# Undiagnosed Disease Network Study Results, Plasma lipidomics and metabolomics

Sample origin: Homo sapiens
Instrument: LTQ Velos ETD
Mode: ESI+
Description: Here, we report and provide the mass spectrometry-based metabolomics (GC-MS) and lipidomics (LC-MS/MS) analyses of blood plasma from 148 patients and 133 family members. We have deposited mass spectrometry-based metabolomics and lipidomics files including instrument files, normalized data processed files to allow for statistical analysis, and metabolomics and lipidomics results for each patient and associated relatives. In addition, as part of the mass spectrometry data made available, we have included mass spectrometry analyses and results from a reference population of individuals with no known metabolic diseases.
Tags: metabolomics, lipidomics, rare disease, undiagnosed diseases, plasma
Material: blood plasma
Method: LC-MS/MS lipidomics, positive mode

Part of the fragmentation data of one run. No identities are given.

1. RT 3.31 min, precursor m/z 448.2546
msms = [(97.0806, 12), (99.0226, 11), (109.0286, 12), (113.0337, 12), (115.1000, 14), (123.0908, 12), (157.0944, 15), (169.0617, 26), (301.0560, 10), (318.2102, 30), (371.1334, 10), (413.2627, 29), (430.4348, 33), (431.2371, 100)]

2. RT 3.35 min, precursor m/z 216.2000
msms = [(100.0490, 100), (104.0672, 15), (141.1034, 4), (156.0125, 10), (158.0301, 17), (160.2108, 5), (170.1650, 15), (172.1603, 8), (174.8362, 32), (181.1246, 7), (184.2205, 4), (188.2085, 15), (198.1942, 80), (199.1868, 87)]

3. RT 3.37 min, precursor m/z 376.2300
msms = [(97.1362, 11), (99.0791, 36), (109.1394, 5), (111.0792, 6), (113.0839, 11), (115.1531, 7), (123.0763, 5), (157.0766, 43), (169.1024, 7), (209.1827, 7), (299.0866, 6), (316.2899, 4), (341.2139, 43), (359.2469, 100)]

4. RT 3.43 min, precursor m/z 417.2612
msms = [(97.1173, 4), (99.0687, 9), (109.1430, 5), (111.1186, 4), (113.0844, 7), (157.1097, 8), (181.1457, 3), (341.2629, 11), (342.9081, 3), (358.2757, 5), (373.2544, 5), (383.2322, 25), (400.3769, 16), (401.2267, 100)]

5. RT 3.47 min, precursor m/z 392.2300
msms = [(97.0779, 16), (99.0019, 29), (113.0317, 24), (115.0802, 11), (123.1011, 9), (149.0359, 10), (157.0978, 23), (280.2133, 9), (329.2148, 11), (346.2026, 9), (356.1536, 10), (357.1614, 31), (374.2370, 60), (375.1551, 100)]

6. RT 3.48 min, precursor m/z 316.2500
msms = [(85.0395, 21), (155.1558, 9), (239.1404, 7), (256.2022, 3), (257.1815, 100), (270.2916, 3), (281.1841, 6), (298.2527, 11), (299.1393, 56)]

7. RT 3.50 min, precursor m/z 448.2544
msms = [(97.0554, 12), (99.0133, 12), (113.0855, 14), (115.0776, 14), (123.0591, 14), (125.0946, 10), (141.1419, 11), (157.0574, 14), (169.0620, 20), (318.2368, 32), (371.1531, 14), (413.2833, 26), (430.4373, 45), (431.1961, 100)]

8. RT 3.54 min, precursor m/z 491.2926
msms = [(111.1104, 13), (113.0495, 13), (123.1270, 24), (137.1147, 10), (139.0820, 11), (157.1181, 17), (319.1108, 9), (362.0795, 34), (432.2228, 31), (457.0795, 45), (460.4355, 10), (473.3013, 12), (474.4059, 100), (475.3120, 99)]

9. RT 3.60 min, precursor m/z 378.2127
msms = [(97.1042, 52), (99.1021, 100), (101.0733, 37), (109.1105, 21), (113.0866, 41), (115.0936, 75), (123.0746, 37), (141.0600, 27), (155.1985, 23), (157.0749, 77), (248.2584, 48), (343.1791, 24), (360.2236, 70), (361.2525, 87)]

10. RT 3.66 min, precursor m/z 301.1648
msms = [(197.1245, 6), (203.1232, 7), (213.0874, 12), (215.1229, 14), (227.1813, 9), (241.1666, 17), (243.2012, 6), (255.2106, 22), (257.1806, 7), (259.1302, 15), (265.1567, 11), (273.1562, 15), (283.1079, 100), (284.1125, 35)]

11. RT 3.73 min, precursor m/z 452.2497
msms = [(97.0804, 15), (99.1062, 25), (113.0534, 22), (123.0313, 17), (157.0402, 15), (388.2172, 42), (392.2225, 17), (395.1062, 22), (396.1437, 77), (416.3084, 14), (433.3977, 44), (434.2908, 100), (435.3620, 45), (443.8869, 14)]

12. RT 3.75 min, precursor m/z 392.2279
msms = [(99.0399, 23), (113.0224, 20), (115.0769, 15), (127.0220, 9), (157.0452, 20), (262.2376, 16), (329.2549, 8), (332.2184, 10), (341.2238, 11), (356.3223, 9), (357.1891, 39), (373.4486, 12), (374.2815, 65), (375.1679, 100)]

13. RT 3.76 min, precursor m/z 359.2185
msms = [(197.1129, 7), (213.1462, 9), (255.1273, 9), (271.1022, 20), (299.1423, 20), (301.2162, 10), (313.3102, 16), (315.2005, 12), (317.2234, 7), (323.3182, 9), (324.2279, 9), (331.3958, 7), (341.1479, 100), (342.1713, 56)]

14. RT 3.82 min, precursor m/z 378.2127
msms = [(97.0934, 47), (99.0514, 82), (101.0730, 19), (111.1148, 28), (113.0810, 42), (115.0911, 36), (123.1139, 19), (141.1165, 33), (157.0062, 46), (248.2444, 34), (318.0555, 20), (343.2425, 23), (360.1499, 98), (361.1568, 100)]

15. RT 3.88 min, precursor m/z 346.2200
msms = [(99.1272, 4), (111.1042, 3), (113.0994, 15), (123.1018, 3), (269.2574, 4), (271.2515, 4), (283.3015, 6), (286.2851, 4), (295.2577, 7), (301.3138, 8), (311.2326, 9), (314.2430, 3), (328.3004, 23), (329.1651, 100)]

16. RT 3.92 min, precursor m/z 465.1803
msms = [(331.1430, 5), (377.1134, 3), (387.2090, 60), (387.9452, 2), (405.2608, 3), (409.1297, 67), (433.1844, 100), (446.3978, 2), (447.3272, 8)]

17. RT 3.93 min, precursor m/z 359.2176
msms = [(213.1940, 5), (227.1352, 5), (255.1724, 6), (271.0895, 12), (299.2126, 12), (301.2075, 5), (313.2881, 9), (315.1856, 6), (317.3076, 5), (323.2209, 6), (324.3004, 5), (341.2239, 50), (342.1659, 20), (359.2123, 100)]

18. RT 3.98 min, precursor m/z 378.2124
msms = [(95.0269, 20), (97.0547, 60), (99.0709, 100), (111.1204, 44), (113.0351, 47), (115.1072, 49), (123.0377, 38), (141.0562, 41), (157.0111, 62), (247.9729, 48), (317.9715, 23), (343.2372, 30), (360.2624, 86), (361.2520, 99)]

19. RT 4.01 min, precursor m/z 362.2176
msms = [(97.0137, 15), (99.0737, 20), (101.0557, 14), (111.1406, 11), (113.0250, 18), (115.0550, 9), (118.1543, 11), (157.0413, 13), (232.2646, 5), (285.2028, 5), (327.2112, 14), (344.3553, 29), (345.1538, 100), (362.2223, 55)]

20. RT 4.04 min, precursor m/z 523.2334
msms = [(99.0425, 55), (101.0595, 51), (123.0417, 100), (123.0805, 53), (148.1419, 52), (193.0819, 68), (209.0803, 65), (237.1111, 66), (271.7471, 72), (335.1903, 50), (351.1866, 60), (385.2940, 64), (433.1531, 81), (465.1866, 64)]

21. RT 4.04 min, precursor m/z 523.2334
msms = [(293.2024, 11), (337.3564, 11), (349.0489, 11), (393.2324, 25), (409.2383, 13), (435.3021, 16), (463.2452, 43), (465.1289, 100), (477.4408, 14), (487.4125, 15), (504.5751, 31), (505.4016, 66), (506.3117, 14), (514.9093, 32)]

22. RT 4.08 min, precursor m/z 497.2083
msms = [(197.0645, 13), (301.1708, 3), (401.2176, 44), (409.1873, 2), (419.2248, 100), (419.8658, 3), (440.1504, 4), (441.1433, 6), (447.1787, 22), (465.1700, 59), (479.2120, 31)]

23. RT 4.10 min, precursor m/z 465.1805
msms = [(331.1560, 4), (377.1336, 3), (387.2256, 60), (409.1350, 69), (409.8031, 2), (433.1631, 100), (433.7672, 3), (447.2364, 2)]

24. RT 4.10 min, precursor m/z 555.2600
msms = [(123.0417, 100), (133.0863, 31), (137.0572, 39), (181.0839, 47), (193.0837, 27), (195.0992, 46), (197.0574, 49), (237.1105, 40), (245.0940, 30), (253.1044, 27), (311.1473, 33), (401.2100, 46), (419.2194, 45), (497.2094, 44)]

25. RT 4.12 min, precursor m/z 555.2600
msms = [(253.0889, 3), (295.1382, 3), (311.1406, 6), (325.1995, 3), (367.2563, 5), (425.2274, 9), (465.3287, 7), (467.3060, 5), (495.1634, 9), (497.1683, 100), (536.5510, 4), (537.3651, 11), (538.4456, 4), (546.8776, 11)]

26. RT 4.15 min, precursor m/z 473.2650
msms = [(255.1975, 11), (269.0761, 10), (283.1518, 10), (343.2472, 19), (385.2283, 13), (399.2282, 10), (413.2159, 13), (415.3193, 9), (427.4780, 10), (437.4265, 12), (438.2676, 10), (454.4253, 21), (455.2826, 100), (456.2197, 59)]

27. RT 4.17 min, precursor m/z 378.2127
msms = [(95.1226, 36), (99.0830, 84), (101.0375, 51), (111.1424, 56), (113.1044, 67), (115.1219, 100), (123.0942, 83), (142.0529, 54), (155.1509, 26), (157.1380, 29), (248.1338, 86), (343.0052, 26), (360.2442, 85), (361.1989, 90)]

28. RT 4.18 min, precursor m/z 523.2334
msms = [(251.1258, 9), (279.2382, 7), (321.1885, 10), (335.2061, 12), (337.4014, 12), (365.3356, 7), (393.3157, 13), (407.2882, 7), (409.2587, 18), (435.4152, 17), (463.1991, 31), (465.2114, 100), (477.4368, 8), (505.3985, 51)]

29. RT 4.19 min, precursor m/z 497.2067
msms = [(197.0717, 12), (301.1072, 3), (401.2181, 43), (409.1567, 2), (419.2140, 100), (419.8229, 3), (440.1922, 2), (441.1813, 5), (447.1704, 22), (465.1773, 59), (465.8356, 2), (479.2039, 30)]

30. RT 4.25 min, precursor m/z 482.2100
msms = [(123.0357, 3), (309.2288, 2), (323.2702, 2), (351.1905, 3), (352.0893, 2), (367.2187, 4), (393.2615, 2), (421.2867, 4), (422.2078, 3), (423.2298, 2), (447.2723, 3), (463.3299, 8), (464.4738, 28), (465.2253, 100)]

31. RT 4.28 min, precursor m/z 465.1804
msms = [(331.1763, 4), (377.1227, 2), (387.1986, 63), (409.1300, 70), (433.1792, 100)]

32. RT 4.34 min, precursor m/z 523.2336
msms = [(309.2823, 4), (333.1925, 5), (335.2088, 5), (391.2727, 5), (393.2037, 9), (409.2857, 3), (435.3238, 8), (461.1718, 7), (463.0975, 10), (465.1783, 100), (477.4708, 5), (479.3588, 4), (504.5997, 6), (505.3604, 23)]

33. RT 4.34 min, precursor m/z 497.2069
msms = [(197.0803, 13), (301.1637, 2), (401.2782, 43), (419.2571, 100), (440.2050, 3), (441.1789, 5), (447.2133, 20), (465.2121, 57), (479.2411, 27)]

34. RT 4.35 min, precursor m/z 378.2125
msms = [(95.0653, 26), (97.1305, 37), (98.9792, 67), (111.0606, 39), (113.0436, 48), (115.1142, 66), (123.0692, 32), (141.0827, 39), (157.0359, 42), (248.1559, 37), (321.0442, 47), (321.9921, 100), (360.2447, 82), (361.1327, 90)]

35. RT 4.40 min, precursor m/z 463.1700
msms = [(275.0086, 14), (351.0401, 21), (407.1026, 100), (463.1648, 29)]

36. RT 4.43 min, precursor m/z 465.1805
msms = [(331.1717, 4), (377.1574, 3), (387.2191, 63), (408.4768, 3), (409.2065, 57), (433.1786, 100), (433.9547, 2)]

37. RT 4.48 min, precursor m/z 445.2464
msms = [(123.0751, 9), (313.1878, 12), (341.2427, 11), (357.2650, 12), (370.9550, 10), (385.1790, 27), (387.2633, 12), (399.3235, 16), (409.3264, 20), (426.3569, 14), (427.2823, 100), (428.3024, 63), (429.1866, 41), (436.8176, 45)]

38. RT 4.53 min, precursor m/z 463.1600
msms = [(275.0083, 13), (351.0399, 22), (407.1023, 100), (463.1646, 27)]

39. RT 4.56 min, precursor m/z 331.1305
msms = [(83.0866, 11), (101.0969, 4), (175.0325, 70), (181.0364, 6), (227.0580, 8), (231.1053, 43), (275.0957, 100), (301.1718, 3), (313.2268, 11)]

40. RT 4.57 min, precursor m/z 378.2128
msms = [(97.1056, 33), (99.0510, 75), (101.1284, 31), (111.0479, 32), (113.1284, 28), (115.1248, 45), (123.0937, 21), (141.1208, 21), (157.1298, 53), (248.1050, 43), (322.0773, 45), (343.1709, 24), (360.1560, 99), (361.1585, 100)]

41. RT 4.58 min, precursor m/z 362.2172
msms = [(97.1325, 11), (99.0648, 23), (101.0076, 8), (111.0868, 10), (113.0568, 15), (115.1418, 7), (123.1418, 8), (141.0590, 6), (157.0491, 15), (270.2560, 6), (327.2673, 11), (344.2603, 27), (345.1676, 100), (362.2144, 60)]

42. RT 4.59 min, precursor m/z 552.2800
msms = [(233.0414, 6), (421.4734, 6), (422.3117, 14), (427.4639, 6), (437.1409, 9), (465.1861, 100), (492.3961, 18), (493.8559, 14), (517.3069, 16), (533.8055, 10), (534.4597, 24), (535.2339, 21), (543.8964, 6), (547.1754, 6)]

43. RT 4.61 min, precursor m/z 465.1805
msms = [(331.2115, 4), (377.0926, 3), (387.2008, 63), (409.1043, 42), (433.1283, 100), (433.8658, 3)]

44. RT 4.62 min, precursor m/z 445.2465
msms = [(165.1151, 14), (238.9294, 13), (255.2403, 14), (313.1726, 15), (347.3634, 13), (368.7315, 13), (387.2498, 24), (401.3396, 15), (409.2955, 15), (417.3413, 14), (426.3495, 19), (427.3023, 100), (428.2911, 81), (429.2116, 19)]

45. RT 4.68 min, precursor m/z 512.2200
msms = [(267.0815, 5), (382.2036, 6), (416.2367, 6), (434.3430, 12), (452.1996, 7), (453.1921, 6), (454.2667, 6), (477.3085, 8), (480.2508, 6), (493.3375, 7), (494.2928, 31), (495.2980, 100), (503.1457, 21), (503.7929, 9)]

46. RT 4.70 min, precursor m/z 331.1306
msms = [(83.0822, 11), (101.1274, 6), (174.9964, 70), (181.1213, 6), (226.9846, 10), (231.0549, 44), (275.0580, 100), (275.6954, 2), (301.1086, 2), (313.1329, 5)]

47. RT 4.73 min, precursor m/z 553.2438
msms = [(251.1706, 11), (309.1609, 28), (323.3053, 12), (365.2341, 12), (367.2201, 11), (379.2919, 10), (381.2504, 12), (423.2872, 29), (439.3187, 11), (465.2987, 20), (493.2426, 37), (495.2369, 100), (534.5186, 11), (535.3707, 48)]

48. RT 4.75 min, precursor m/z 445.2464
msms = [(207.1519, 12), (267.8587, 11), (274.2393, 12), (313.1976, 13), (385.2454, 30), (387.2644, 11), (399.3366, 13), (409.4553, 12), (410.2897, 11), (426.3581, 10), (427.3870, 100), (428.4648, 31), (429.1899, 49), (436.8440, 56)]

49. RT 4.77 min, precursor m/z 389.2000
msms = [(175.0151, 2), (233.0846, 2), (276.0696, 2), (277.0723, 2), (331.1301, 3), (332.1342, 28), (333.1366, 100), (389.1974, 37)]

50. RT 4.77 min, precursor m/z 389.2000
msms = [(331.2267, 5), (332.1962, 31), (333.1766, 100), (371.2624, 7), (372.2436, 4)]

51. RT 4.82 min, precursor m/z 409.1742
msms = [(223.1454, 10), (237.1190, 9), (265.1557, 7), (279.1243, 11), (295.1386, 17), (309.1788, 8), (321.2599, 12), (349.2593, 22), (351.1632, 13), (363.2371, 16), (373.3841, 16), (390.3077, 14), (391.2900, 100), (392.1537, 10)]

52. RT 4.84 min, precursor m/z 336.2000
msms = [(99.1382, 8), (115.1125, 9), (123.0336, 11), (131.0750, 7), (157.1826, 6), (248.2416, 14), (276.0750, 13), (278.2226, 10), (294.2672, 8), (300.1633, 8), (301.1449, 11), (308.3367, 6), (318.2591, 100), (319.1867, 41)]

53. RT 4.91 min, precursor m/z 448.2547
msms = [(99.0624, 15), (113.0507, 15), (115.0383, 19), (123.0998, 18), (157.1293, 13), (169.1095, 26), (318.2600, 32), (354.2243, 17), (355.7069, 46), (391.2421, 17), (392.2283, 21), (413.2380, 31), (430.4168, 38), (431.2538, 100)]

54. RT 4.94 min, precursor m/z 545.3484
msms = [(255.0742, 14), (341.1458, 14), (355.2409, 12), (415.3113, 19), (457.3127, 16), (469.3996, 17), (478.4214, 46), (485.3257, 26), (487.3779, 13), (509.3034, 18), (510.2784, 27), (513.5034, 12), (527.3206, 100), (528.3190, 60)]

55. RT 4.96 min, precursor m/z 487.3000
msms = [(375.1821, 10), (431.2398, 100), (469.2707, 4), (470.2870, 3)]

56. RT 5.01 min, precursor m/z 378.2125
msms = [(99.0527, 60), (101.0590, 24), (109.1285, 16), (113.0795, 38), (115.1092, 63), (123.1105, 22), (137.1401, 19), (141.1239, 29), (157.0916, 53), (248.1837, 32), (318.2563, 17), (343.2110, 22), (360.2932, 100), (361.2169, 87)]

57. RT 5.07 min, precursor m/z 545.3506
msms = [(415.1815, 22), (457.3792, 12), (478.4204, 25), (485.3167, 26), (487.3538, 24), (488.1626, 100), (495.4395, 14), (501.3995, 14), (509.3418, 20), (510.3473, 21), (513.4407, 12), (526.7152, 19), (527.4738, 81), (528.3643, 53)]

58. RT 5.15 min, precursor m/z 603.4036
msms = [(473.4031, 3), (536.9198, 8), (543.2491, 3), (544.7826, 6), (545.4260, 100), (568.3963, 2), (585.3475, 15), (586.4269, 9)]

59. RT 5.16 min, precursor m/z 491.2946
msms = [(111.1500, 3), (113.0374, 4), (123.1237, 5), (157.1299, 6), (362.2626, 10), (391.3019, 6), (399.7300, 100), (432.2346, 7), (457.2295, 8), (473.3718, 5), (474.3680, 30), (475.2331, 23), (483.7147, 8), (491.2911, 67)]

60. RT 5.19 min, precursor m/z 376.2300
msms = [(97.0734, 12), (99.0518, 34), (113.0889, 8), (115.1057, 7), (123.1524, 7), (157.0590, 45), (169.0992, 8), (299.1194, 9), (301.1426, 5), (319.1536, 42), (320.1389, 89), (341.1304, 35), (358.4362, 31), (359.2015, 100)]
